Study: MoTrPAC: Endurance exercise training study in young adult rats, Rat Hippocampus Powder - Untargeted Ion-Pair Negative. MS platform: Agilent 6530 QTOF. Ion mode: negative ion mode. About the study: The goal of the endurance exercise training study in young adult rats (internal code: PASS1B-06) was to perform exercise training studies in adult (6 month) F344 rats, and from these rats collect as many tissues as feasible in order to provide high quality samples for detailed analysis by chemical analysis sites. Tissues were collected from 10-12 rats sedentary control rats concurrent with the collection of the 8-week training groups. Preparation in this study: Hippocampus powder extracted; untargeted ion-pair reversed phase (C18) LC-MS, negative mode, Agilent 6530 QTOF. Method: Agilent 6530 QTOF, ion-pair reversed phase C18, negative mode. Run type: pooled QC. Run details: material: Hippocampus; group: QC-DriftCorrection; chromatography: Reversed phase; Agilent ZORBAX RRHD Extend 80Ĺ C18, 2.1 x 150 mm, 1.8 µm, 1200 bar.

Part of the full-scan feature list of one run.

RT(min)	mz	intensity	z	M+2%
14.94	770.232	1.0e3	-	-
14.94	401.868	1.0e3	-	-
14.94	826.725	9.8e2	-	-
14.95	714.244	4.4e3	1	-
14.95	597.260	4.3e3	1	-
14.95	708.295	2.3e3	-	-
14.95	656.782	1.4e3	-	-
14.95	411.210	1.3e3	-	-
14.95	491.288	1.2e3	-	-
14.95	468.994	1.2e3	-	-
14.95	1054.128	1.1e3	-	-
14.97	607.279	4.0e3	-	-
14.99	755.211	4.1e3	-	-
15.00	582.280	4.2e3	-	-
15.00	570.286	3.1e3	-	-
15.00	656.266	2.7e3	-	-
15.00	528.277	2.5e3	-	-
15.00	1115.185	2.0e3	-	-
15.00	840.187	2.0e3	-	-
15.00	621.304	1.9e3	-	-
15.00	731.623	1.7e3	-	-
15.00	667.623	1.6e3	-	-
15.00	925.163	1.5e3	-	-
15.00	396.146	1.5e3	-	-
15.00	143.991	1.3e3	-	-
15.02	945.232	3.6e3	-	-
15.02	882.534	2.2e3	1	32
15.02	1184.698	1.9e3	-	-
15.02	476.280	1.8e3	-	-
15.02	1140.670	1.5e3	-	-
15.02	130.945	1.5e3	-	-
15.02	1124.651	1.2e3	1	-
15.02	540.333	1.1e3	-	-
15.02	316.921	1.1e3	-	-
15.02	468.285	1.0e3	-	-
15.02	648.321	1.0e3	-	-
15.04	59.014	3.5e3	-	-
15.04	362.237	3.4e3	-	-
15.04	544.284	2.3e3	-	-
15.04	341.201	2.2e3	-	-
15.04	660.349	2.1e3	1	-
15.04	663.325	2.0e3	-	-
15.04	1019.156	1.6e3	-	-
15.04	849.200	1.4e3	-	-
15.04	297.153	1.4e3	-	-
15.04	571.853	1.3e3	-	-
15.04	390.311	1.2e3	-	-
15.04	629.241	1.1e3	-	-
15.04	554.006	1.1e3	-	-
15.04	869.563	9.8e2	-	-
15.04	447.213	9.8e2	-	-
15.05	591.293	3.1e3	-	-
15.05	666.299	2.7e3	-	-
15.05	679.249	2.7e3	-	-
15.05	836.255	2.5e3	-	-
15.05	389.309	2.3e3	-	-
15.05	751.277	2.0e3	-	-
15.05	921.229	1.9e3	-	-
15.05	934.178	1.8e3	-	-
15.05	764.226	1.7e3	-	-
15.05	858.531	1.6e3	1	-
15.05	472.003	1.4e3	-	-
15.05	1006.208	1.3e3	-	-
15.05	727.378	1.3e3	-	-
15.05	1052.622	1.2e3	-	-
15.05	692.306	1.0e3	-	-
15.07	509.156	3.2e3	1	-
15.07	494.297	2.9e3	-	-
15.07	730.620	2.9e3	-	-
15.07	337.205	2.8e3	-	-
15.07	679.111	2.7e3	-	-
15.07	491.325	2.1e3	-	-
15.07	767.263	2.0e3	-	-
15.07	741.808	1.7e3	-	-
15.07	996.741	1.6e3	-	-
15.07	493.338	1.6e3	-	-
15.07	671.352	1.4e3	-	-
15.07	565.276	1.3e3	-	-
15.07	657.277	1.2e3	-	-
15.07	485.278	1.1e3	-	-
15.10	595.338	1.6e3	1	-
15.12	452.243	4.3e3	1	-
15.12	809.537	4.1e3	-	-
15.12	741.752	2.9e3	-	-
15.12	470.226	2.8e3	1	-
15.12	631.287	2.1e3	1	-
15.12	589.345	1.8e3	-	-
15.12	130.935	1.7e3	-	-
15.12	493.300	1.6e3	-	-
15.12	545.261	1.6e3	-	-
15.12	341.176	1.5e3	-	-
15.12	460.271	1.5e3	-	-
15.12	1052.255	1.3e3	-	-
15.12	822.548	1.3e3	-	-
15.12	809.218	1.2e3	-	-
15.12	566.305	1.2e3	-	-
15.12	527.258	1.2e3	-	-
15.12	1100.564	1.1e3	-	-
15.14	956.046	4.7e3	1	-
15.14	1067.103	4.4e3	1	-
